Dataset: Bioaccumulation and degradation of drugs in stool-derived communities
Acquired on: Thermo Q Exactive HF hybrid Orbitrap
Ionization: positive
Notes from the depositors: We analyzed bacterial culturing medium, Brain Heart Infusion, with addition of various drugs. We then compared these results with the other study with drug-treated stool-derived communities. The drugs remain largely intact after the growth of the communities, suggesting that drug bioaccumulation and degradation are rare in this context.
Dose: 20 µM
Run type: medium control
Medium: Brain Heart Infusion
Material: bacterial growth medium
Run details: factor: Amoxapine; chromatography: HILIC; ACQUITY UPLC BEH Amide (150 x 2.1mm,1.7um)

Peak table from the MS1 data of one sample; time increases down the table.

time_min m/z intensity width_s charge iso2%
0.34 144.9821 1.9e8 1 1 44
0.34 141.9586 1.1e8 1 1 -
0.34 214.0896 9.9e7 2 1 4
0.34 113.9639 3.1e7 2 1 2
0.34 103.9559 1.5e7 1 - -
0.34 121.9663 1.1e7 1 - -
0.34 139.9633 6.7e6 2 1 13
0.34 105.9540 6.6e6 1 - -
0.34 123.9645 4.8e6 1 - -
0.34 287.8889 3.5e7 2 1 7
0.34 159.9692 2.2e7 2 1 4
0.34 305.8994 1.4e7 2 1 -
0.34 79.0217 8.5e6 2 - -
0.34 118.0864 8.4e6 1 - -
0.35 163.1329 8.5e6 13 1 -
0.35 186.9810 6.6e6 7 - -
0.36 328.9155 2.2e7 3 1 11
0.36 97.9691 8.3e6 2 1 -
0.36 139.9879 5.7e6 6 - -
0.36 182.9852 1.2e8 7 1 13
0.37 138.9954 1.1e7 7 - -
0.37 180.9898 7.6e6 7 - -
0.37 118.0865 6.7e6 6 - -
0.38 385.2455 1.4e7 2 1 8
0.41 199.1125 9.3e6 2 - -
0.41 390.3214 8.4e6 2 1 -
0.41 437.1934 8.3e6 1 - -
0.41 327.2530 5.4e6 2 - -
0.42 432.2381 1.1e8 2 1 -
0.42 415.2115 4.7e7 2 1 5
0.42 460.2696 2.6e7 2 1 -
0.42 137.1074 1.6e7 2 - -
0.42 362.2901 7.2e6 2 1 -
0.42 119.0857 4.9e6 2 - -
0.42 123.0918 1.9e7 2 1 -
0.43 211.1441 1.2e8 2 1 1
0.43 109.0763 8.3e7 2 1 -
0.43 141.9587 3.5e7 4 - -
0.43 110.0203 2.8e7 5 - -
0.43 328.9155 2.4e7 3 1 12
0.43 352.0955 1.5e7 2 1 -
0.43 287.8888 1.4e7 2 1 9
0.43 102.1280 1.1e7 3 1 -
0.43 461.2945 8.8e6 2 1 -
0.43 111.0919 7.8e6 2 1 -
0.43 167.1179 7.0e6 2 1 -
0.43 265.0973 6.8e6 2 1 -
0.43 84.0812 6.3e6 1 - -
0.43 180.1019 6.2e6 2 1 -
0.43 154.9902 5.7e6 7 - -
0.43 193.1700 5.4e6 1 - -
0.44 197.1285 4.6e7 3 1 -
0.44 345.0533 8.2e6 3 1 -
0.44 404.1194 7.2e6 2 1 38
0.44 60.0449 6.7e6 2 - -
0.44 305.8994 6.4e6 2 - -
0.44 245.1285 6.9e7 2 1 1
0.44 105.0371 1.1e7 2 - -
0.44 144.0478 8.1e6 5 1 -
0.44 156.1020 7.7e6 4 1 -
0.45 229.1006 2.8e7 2 1 4
0.45 152.0706 9.3e6 3 1 -
0.45 284.1394 5.6e6 2 1 -
0.45 329.0253 5.2e6 3 1 -
0.45 153.1023 1.3e7 6 1 -
0.46 110.0603 1.6e7 3 - -
0.46 132.1020 1.5e7 24 1 -
0.46 165.1023 1.2e7 3 1 -
0.46 74.0969 9.4e6 4 - -
0.47 142.0863 9.8e6 7 - -
0.47 338.0798 7.9e6 4 1 -
0.47 144.9822 1.9e7 2 - -
0.47 118.0864 7.3e6 2 - -
0.47 96.0447 7.0e6 4 1 -
0.50 125.0711 4.8e6 8 1 -
0.51 241.1546 1.1e7 4 1 -
0.51 98.5123 6.8e6 3 - -
0.52 110.0203 1.2e7 4 - -
0.52 202.1438 7.7e6 2 1 -
0.52 74.0969 6.2e6 15 - -
0.53 139.0866 3.4e7 5 1 -
0.53 93.0372 1.7e7 3 1 5
0.53 195.1129 1.3e7 3 1 -
0.53 79.0216 1.6e7 1 - -
0.53 227.1390 8.6e6 4 1 -
0.53 98.5123 6.8e6 2 - -
0.53 181.0971 5.7e6 3 1 -
0.54 86.0604 2.4e7 2 1 -
0.54 430.2007 1.5e7 2 1 3
0.54 114.0552 7.0e6 4 1 -
0.55 118.0865 7.0e6 22 - -
0.55 100.0760 9.8e7 4 1 -
0.55 219.9726 5.1e7 3 1 3
0.55 261.1234 1.1e7 2 1 -
0.55 361.0482 5.3e6 2 1 -
0.55 117.0059 4.9e6 2 - -
0.56 178.9460 1.6e7 3 - -
0.57 126.4942 6.5e6 2 - -
0.57 135.4994 6.7e6 2 - -
0.58 178.0896 4.8e6 3 - -
